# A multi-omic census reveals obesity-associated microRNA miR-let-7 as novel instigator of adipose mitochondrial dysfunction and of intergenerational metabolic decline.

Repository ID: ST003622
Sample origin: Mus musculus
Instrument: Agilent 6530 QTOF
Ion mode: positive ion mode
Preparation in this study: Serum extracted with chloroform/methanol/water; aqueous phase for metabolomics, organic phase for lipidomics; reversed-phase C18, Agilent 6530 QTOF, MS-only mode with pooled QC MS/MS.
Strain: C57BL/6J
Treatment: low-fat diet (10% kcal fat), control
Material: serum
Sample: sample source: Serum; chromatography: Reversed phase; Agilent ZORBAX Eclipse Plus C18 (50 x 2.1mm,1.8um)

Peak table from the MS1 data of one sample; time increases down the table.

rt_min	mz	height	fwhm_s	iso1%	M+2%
1.01	272.798	1.0e3	3	-	-
1.01	328.756	7.8e2	2	-	-
1.01	335.094	7.2e2	2	-	-
1.01	257.074	1.9e3	3	-	-
1.01	244.077	1.3e3	4	-	-
1.01	228.020	1.2e3	1	-	-
1.01	131.081	8.3e2	5	-	-
1.01	386.711	7.5e2	5	-	-
1.01	165.012	7.2e2	2	-	-
1.02	212.839	1.1e3	7	-	-
1.02	357.246	7.4e2	6	-	-
1.02	460.899	7.1e2	4	-	-
1.02	197.097	6.9e2	4	-	-
1.03	432.692	1.3e3	3	-	-
1.03	924.013	1.2e3	10	-	-
1.03	273.049	9.2e2	3	-	-
1.03	606.571	6.9e2	8	-	-
1.03	187.058	4.2e3	3	-	-
1.03	191.043	2.9e3	9	-	-
1.03	316.779	1.2e3	10	-	-
1.03	209.018	1.1e3	4	-	-
1.03	159.110	9.9e2	3	-	-
1.03	330.757	9.8e2	4	-	-
1.03	456.714	8.7e2	6	-	-
1.03	328.994	7.2e2	6	-	-
1.03	340.795	7.2e2	2	-	-
1.04	250.151	4.2e3	2	-	-
1.04	366.223	3.7e3	2	23	-
1.04	129.078	3.6e3	3	-	-
1.04	188.127	2.2e3	4	-	-
1.04	372.737	2.0e3	6	-	-
1.04	344.981	1.4e3	8	-	-
1.04	396.208	1.4e3	1	-	-
1.04	180.898	1.2e3	9	-	-
1.04	380.212	1.1e3	2	-	-
1.04	380.918	1.0e3	5	-	-
1.04	171.078	8.7e2	4	-	-
1.04	404.937	8.1e2	5	-	-
1.04	222.882	2.3e3	5	-	-
1.04	271.041	1.9e3	7	-	-
1.04	492.848	1.6e3	3	-	-
1.04	247.129	1.2e3	2	-	-
1.04	518.857	1.0e3	5	-	-
1.04	382.217	9.8e2	2	-	-
1.04	134.028	8.5e2	2	-	-
1.04	238.858	8.1e2	4	-	-
1.05	176.163	4.0e3	3	16	-
1.05	142.942	3.3e3	20	-	-
1.05	402.942	1.7e3	6	-	-
1.05	280.840	1.5e3	6	-	-
1.05	231.136	1.4e3	3	-	-
1.05	448.671	9.6e2	3	-	-
1.05	330.071	8.6e2	3	-	-
1.05	298.812	7.0e2	2	-	-
1.05	141.068	3.4e3	3	-	-
1.05	271.038	1.5e3	5	-	-
1.05	208.892	1.2e3	8	-	-
1.05	347.023	1.1e3	3	-	-
1.05	520.855	9.6e2	4	-	-
1.05	98.060	9.5e2	3	-	-
1.05	134.078	9.3e2	6	-	-
1.05	224.878	8.4e2	7	-	-
1.05	498.828	8.0e2	2	-	-
1.05	192.035	7.9e2	3	-	-
1.05	340.791	6.9e2	2	-	-
1.06	225.035	3.4e3	10	-	-
1.06	155.055	3.2e3	3	-	-
1.06	282.841	1.2e3	3	-	-
1.06	255.098	1.2e3	3	-	-
1.06	224.875	8.7e2	3	-	-
1.06	369.004	8.0e2	5	-	-
1.06	432.012	7.2e2	5	-	-
1.06	206.894	1.7e3	8	-	-
1.06	120.988	1.7e3	3	-	-
1.06	277.105	9.7e2	6	-	-
1.06	151.047	7.0e2	8	-	-
1.07	247.023	1.3e3	3	-	-
1.07	344.985	1.1e3	6	-	-
1.07	578.820	7.2e2	4	-	-
1.07	119.016	2.3e3	4	-	-
1.07	263.076	1.6e3	14	-	-
1.07	276.126	1.2e3	4	-	-
1.07	173.091	9.6e2	2	-	-
1.07	374.734	8.9e2	2	-	-
1.07	104.993	8.8e2	6	-	-
1.08	150.112	3.1e3	3	-	-
1.08	176.112	2.8e3	2	-	-
1.08	259.097	1.5e3	3	-	-
1.09	572.097	2.6e3	3	25	-
1.09	509.948	2.5e3	3	-	-
1.09	386.028	2.1e3	1	-	-
1.09	511.984	1.9e3	4	-	-
1.09	484.277	1.7e3	5	-	-
1.09	533.964	1.4e3	3	-	-
1.09	623.867	8.5e2	3	-	-
1.09	645.853	7.1e2	3	-	-
1.09	507.952	3.6e3	3	-	-
1.09	90.977	2.4e3	5	-	-
1.09	717.113	2.1e3	3	34	-
1.09	761.078	2.0e3	2	-	-
1.09	170.091	1.4e3	5	-	-
1.09	203.208	1.4e3	4	-	-
1.09	567.909	1.2e3	3	-	-
1.09	819.039	1.2e3	2	44	-
1.09	695.133	1.2e3	4	-	-
1.09	625.863	1.2e3	3	-	-
1.09	471.980	1.1e3	3	-	-
1.09	529.936	1.0e3	3	-	-
1.09	705.810	7.9e2	3	-	-
1.09	508.947	7.7e2	2	-	-
1.09	305.148	7.2e2	4	-	-
1.09	762.072	7.1e2	3	-	-
1.10	158.963	1.8e3	6	-	-
1.10	739.097	1.8e3	3	30	-
1.10	490.005	1.4e3	4	-	-
1.10	591.921	1.4e3	2	-	-
1.10	565.909	1.3e3	3	-	-
1.10	219.133	1.1e3	3	-	-
1.10	348.276	1.1e3	4	-	-
1.10	65.019	1.0e3	11	-	-
1.10	523.932	9.0e2	1	-	-
1.10	224.129	8.8e2	5	-	-
1.10	217.116	8.7e2	2	-	-
1.10	960.962	7.4e2	4	-	-
1.10	216.925	1.2e3	4	-	-
1.10	346.196	1.0e3	3	-	-
1.10	265.131	9.3e2	2	-	-
1.11	165.013	1.7e3	5	-	-
1.11	106.169	1.5e3	6	-	-
1.11	197.054	1.2e3	3	-	-
1.11	465.975	1.1e3	2	-	-
1.11	531.931	9.6e2	2	-	-
1.11	254.822	9.4e2	3	-	-
1.11	151.045	8.6e2	5	-	-
1.11	88.077	9.5e2	8	-	-
1.11	465.146	7.9e2	4	-	-
1.11	472.204	7.7e2	2	-	-
1.11	106.198	7.6e2	4	-	-
1.11	137.066	7.4e2	3	-	-
1.11	468.001	7.3e2	3	-	-
1.12	282.049	3.6e3	3	-	-
1.12	349.170	2.7e3	3	-	-
1.12	118.174	1.2e3	2	-	-
1.12	187.106	9.9e2	2	-	-
1.12	357.153	2.5e3	2	-	-
1.12	247.165	2.2e3	2	-	-
1.12	174.088	1.5e3	2	-	-
1.12	198.088	1.4e3	4	-	-
1.12	205.061	9.6e2	6	-	-
1.12	189.075	7.7e2	3	-	-
1.13	375.161	1.5e3	2	-	-
1.13	509.160	1.0e3	2	42	-
1.13	261.015	9.0e2	5	-	-
1.14	192.033	3.0e3	2	-	-
1.14	148.091	2.0e3	7	-	-
1.14	231.170	2.0e3	2	-	-
1.14	548.036	1.4e3	3	-	-
1.14	141.065	1.3e3	2	-	-
1.14	206.153	1.0e3	3	-	-
1.14	258.935	3.4e3	4	-	-
1.14	375.052	1.7e3	3	-	-
1.14	216.949	1.6e3	3	-	-
1.14	365.072	1.3e3	3	-	-
1.14	196.100	1.1e3	1	-	-
1.14	316.897	1.1e3	4	-	-
1.14	127.039	9.3e2	4	-	-
1.14	158.116	8.7e2	2	-	-
1.14	394.925	8.3e2	1	-	-
1.14	505.999	8.0e2	4	-	-
1.14	332.870	6.8e2	2	-	-
1.15	194.968	2.5e3	4	-	-
1.15	381.038	2.5e3	4	-	-
1.15	248.114	2.2e3	2	-	-
1.15	564.033	1.7e3	2	-	-
1.15	215.016	1.4e3	4	-	-
1.15	310.977	9.3e2	2	-	-
1.15	200.053	9.1e2	3	-	-
1.15	476.934	8.0e2	3	-	-
1.15	318.891	7.6e2	4	-	-
1.15	408.026	4.1e3	4	20	-
1.15	334.994	3.9e3	3	11	-
1.15	178.143	2.9e3	2	-	-
1.15	356.979	2.7e3	2	-	-
1.15	378.958	2.2e3	2	-	-
1.15	157.010	2.1e3	3	-	-
1.15	298.946	1.8e3	3	-	-
1.15	586.014	1.6e3	3	-	-
1.15	185.036	1.5e3	4	-	-
1.15	152.055	1.4e3	5	-	-
1.15	274.910	1.2e3	4	-	-
1.15	588.090	1.1e3	3	-	-
1.15	359.052	9.0e2	3	-	-
1.15	350.973	8.4e2	3	-	-
1.15	534.950	8.1e2	2	-	-
1.16	193.098	1.5e3	2	-	-
1.16	288.991	1.2e3	2	-	-
1.16	148.963	1.1e3	2	-	-
1.16	430.006	9.4e2	4	-	-
1.16	150.996	7.7e2	3	-	-
1.16	242.986	7.3e2	2	-	-
1.16	498.933	7.1e2	2	-	-
1.16	101.061	3.0e3	3	-	-
1.16	190.945	9.0e2	4	-	-
1.16	380.096	8.0e2	2	-	-
1.16	182.114	7.3e2	2	-	-
1.17	158.966	1.2e3	4	-	-
1.17	222.884	7.0e2	2	-	-
1.17	186.086	3.3e3	4	-	-
1.18	189.125	3.6e3	3	-	-
1.18	211.104	1.9e3	2	-	-
1.18	217.136	3.4e3	3	-	-
1.18	241.078	1.9e3	3	-	-
1.18	178.025	9.8e2	2	-	-
1.18	277.969	7.5e2	3	-	-
1.18	694.140	6.8e2	22	-	-
1.19	73.153	7.5e2	3	-	-
1.20	220.011	2.2e3	3	-	-
1.20	55.055	1.9e3	3	-	-
1.20	136.055	1.5e3	8	-	-
1.20	187.049	1.3e3	4	-	-
1.20	187.053	1.4e3	3	-	-
1.20	192.025	1.3e3	2	-	-
1.20	185.040	1.2e3	4	-	-
1.20	222.879	7.9e2	3	-	-
1.20	314.083	7.8e2	3	-	-
1.20	243.099	7.8e2	3	-	-
1.20	266.071	6.8e2	3	-	-
1.21	146.095	3.2e3	2	-	-
1.21	176.115	1.0e3	2	-	-
1.21	427.099	8.2e2	4	-	-
1.21	170.041	1.9e3	6	-	-
1.21	249.153	1.5e3	2	-	-
1.21	209.092	1.5e3	2	-	-
1.21	400.069	8.6e2	3	-	-
1.21	250.139	8.0e2	2	-	-
1.21	209.004	7.1e2	3	-	-
1.22	251.160	1.6e3	3	-	-
1.22	248.951	1.2e3	5	-	-
1.22	289.037	9.4e2	3	-	-
1.22	268.060	7.9e2	2	-	-
1.22	111.092	7.6e2	4	-	-
1.22	272.933	6.8e2	3	-	-
1.22	402.957	1.1e3	5	-	-
1.23	270.935	1.5e3	4	-	-
1.23	358.999	1.5e3	2	-	-
1.23	132.167	9.9e2	5	-	-
1.23	212.976	2.5e3	5	-	-
1.23	289.136	2.4e3	3	-	-
1.23	214.024	2.0e3	3	-	-
1.23	249.150	1.9e3	5	-	-
1.23	463.091	1.8e3	3	-	-
1.23	336.127	1.4e3	5	-	-
1.23	245.078	1.3e3	6	-	-
1.23	136.053	1.2e3	4	-	-
1.23	171.015	9.0e2	3	-	-
1.23	485.072	8.2e2	3	-	-
1.23	117.069	7.3e2	3	-	-
1.24	441.111	3.5e3	3	22	-
1.24	172.038	2.3e3	2	-	-
1.24	221.056	1.6e3	2	-	-
1.24	186.078	1.5e3	4	-	-
1.24	357.214	9.9e2	4	-	-
1.25	90.055	2.1e3	4	-	-
1.25	177.024	1.7e3	4	-	-
1.25	224.129	1.1e3	7	-	-
1.25	349.066	6.8e2	3	-	-
1.25	221.059	1.6e3	4	-	-
1.25	269.074	9.8e2	4	-	-
1.25	189.158	8.5e2	4	-	-
1.25	194.118	8.2e2	3	-	-
1.26	324.099	2.1e3	2	-	-
1.26	359.168	1.3e3	2	-	-
1.26	196.097	4.2e3	2	-	-
1.26	100.076	2.8e3	8	-	-
1.26	158.003	2.2e3	7	-	-
1.26	303.122	1.3e3	5	-	-
1.26	477.169	8.4e2	2	-	-
1.26	138.905	7.9e2	4	-	-
1.26	342.156	7.3e2	2	-	-
1.27	341.157	3.2e3	3	-	-
1.27	86.097	2.0e3	2	-	-
1.27	333.178	1.1e3	3	-	-
1.27	392.028	8.9e2	4	-	-
1.27	318.096	7.5e2	4	-	-
1.27	178.123	1.3e3	3	-	-
1.27	274.175	1.2e3	2	-	-
1.27	323.004	1.1e3	4	-	-
1.27	130.526	7.8e2	5	-	-
1.28	189.088	3.0e3	5	-	-
1.28	383.115	2.0e3	4	21	-
1.28	170.093	1.2e3	4	-	-
1.28	227.045	9.7e2	4	-	-
1.28	198.097	9.1e2	2	-	-
1.28	88.076	7.6e2	6	-	-
1.28	263.078	1.3e3	8	-	-
1.28	130.008	1.2e3	8	-	-
1.28	233.050	9.3e2	2	-	-
1.28	271.038	8.3e2	5	-	-
1.28	376.930	7.8e2	6	-	-
1.28	428.287	7.8e2	3	-	-
1.29	151.054	1.2e3	3	-	-
1.29	135.001	7.7e2	5	-	-
1.30	76.040	4.2e3	3	-	-
1.30	162.015	3.7e3	2	-	-
1.30	140.031	1.9e3	2	-	-
1.30	158.963	1.8e3	9	-	-
1.30	102.014	1.1e3	6	-	-
1.30	127.041	7.4e2	5	-	-
1.30	126.020	1.6e3	6	-	-
1.30	128.067	1.1e3	2	-	-
1.31	141.959	3.6e3	10	-	-
1.31	165.014	1.8e3	3	-	-
1.31	173.041	1.3e3	3	-	-
1.31	97.969	9.0e2	10	-	-
1.31	270.961	2.6e3	2	-	-
1.31	343.160	1.4e3	3	-	-
1.32	144.102	3.0e3	3	-	-
1.32	294.017	2.4e3	3	-	-
1.32	316.004	2.4e3	3	-	-
1.32	113.035	2.0e3	1	-	-
1.32	220.118	1.9e3	2	-	-
1.32	167.032	1.5e3	2	-	-
1.32	228.976	1.5e3	2	-	-
1.32	418.984	1.4e3	4	-	-
1.32	459.063	1.2e3	2	-	-
1.32	549.055	3.6e3	2	-	-
1.32	390.983	3.5e3	2	-	-
1.32	337.066	3.5e3	2	-	-
1.32	397.031	2.7e3	1	-	-
1.32	375.011	1.9e3	2	-	-
1.32	268.961	1.7e3	3	-	-
1.32	543.039	1.4e3	2	-	-
1.32	379.029	1.1e3	2	-	-
1.32	565.019	7.7e2	2	-	-
1.33	126.025	2.2e3	3	-	-
1.33	447.689	1.7e3	3	-	-
1.33	269.020	1.3e3	3	-	-
1.33	198.092	1.1e3	5	-	-
1.33	633.068	9.2e2	2	-	-
1.33	158.043	8.9e2	2	-	-
1.33	894.369	7.7e2	2	-	-
1.33	571.038	3.4e3	2	-	-
1.33	299.958	1.3e3	2	-	-
1.33	258.107	1.1e3	3	-	-
1.33	388.048	8.4e2	2	-	-
1.33	166.083	7.2e2	2	-	-
1.34	275.028	4.1e3	2	-	-
1.34	157.011	3.2e3	3	-	-
1.34	250.975	1.7e3	3	-	-
1.34	383.111	1.2e3	3	-	-
1.34	219.025	1.1e3	3	-	-
1.34	220.022	7.4e2	2	-	-
1.34	203.165	6.9e2	2	-	-
1.34	190.118	2.0e3	2	-	-
1.34	373.056	1.5e3	2	-	-
1.34	150.976	1.4e3	4	-	-
1.34	202.031	8.4e2	3	-	-
1.34	622.084	8.3e2	2	-	-
1.34	460.970	7.9e2	3	-	-
1.34	178.997	6.9e2	2	-	-
1.35	404.173	2.1e3	3	26	-
1.35	600.101	1.7e3	2	-	-
1.35	427.092	1.5e3	2	-	-
1.36	98.985	3.2e3	6	-	-
1.36	943.991	2.3e3	106	-	-
1.36	279.572	2.1e3	2	-	-
1.36	125.986	1.7e3	3	-	-
1.36	166.076	1.3e3	2	-	-
1.36	174.035	1.2e3	3	-	-
1.36	185.045	1.1e3	2	-	-
1.36	339.089	9.9e2	2	-	-
1.36	168.030	7.5e2	3	-	-
1.36	233.985	3.4e3	2	-	-
1.36	61.010	2.5e3	2	-	-
1.36	318.081	2.0e3	1	-	-
1.36	164.923	1.2e3	2	-	-
1.36	158.118	1.2e3	2	-	-
1.36	103.042	9.6e2	4	-	-
1.36	466.049	7.3e2	2	-	-
1.37	181.009	4.0e3	2	-	-
1.37	63.045	3.1e3	2	-	-
1.37	172.039	3.0e3	2	-	-
1.37	110.035	2.5e3	2	-	-
1.37	134.079	2.2e3	6	-	-
1.37	140.067	1.6e3	2	-	-
1.37	181.068	1.4e3	2	-	-
1.37	364.064	1.2e3	3	-	-
1.37	126.091	1.1e3	2	-	-
1.37	196.981	1.1e3	2	-	-
1.37	45.034	9.7e2	2	-	-
1.37	276.112	9.6e2	3	-	-
1.37	172.041	3.3e3	3	-	-
1.37	126.021	2.2e3	6	-	-
1.37	119.036	1.4e3	2	-	-
1.37	226.068	1.3e3	3	-	-
1.37	258.979	1.0e3	2	-	-
1.37	113.964	9.3e2	3	-	-
1.37	257.093	8.0e2	2	-	-
1.38	160.132	3.6e3	7	-	-
1.38	405.027	2.2e3	4	-	-
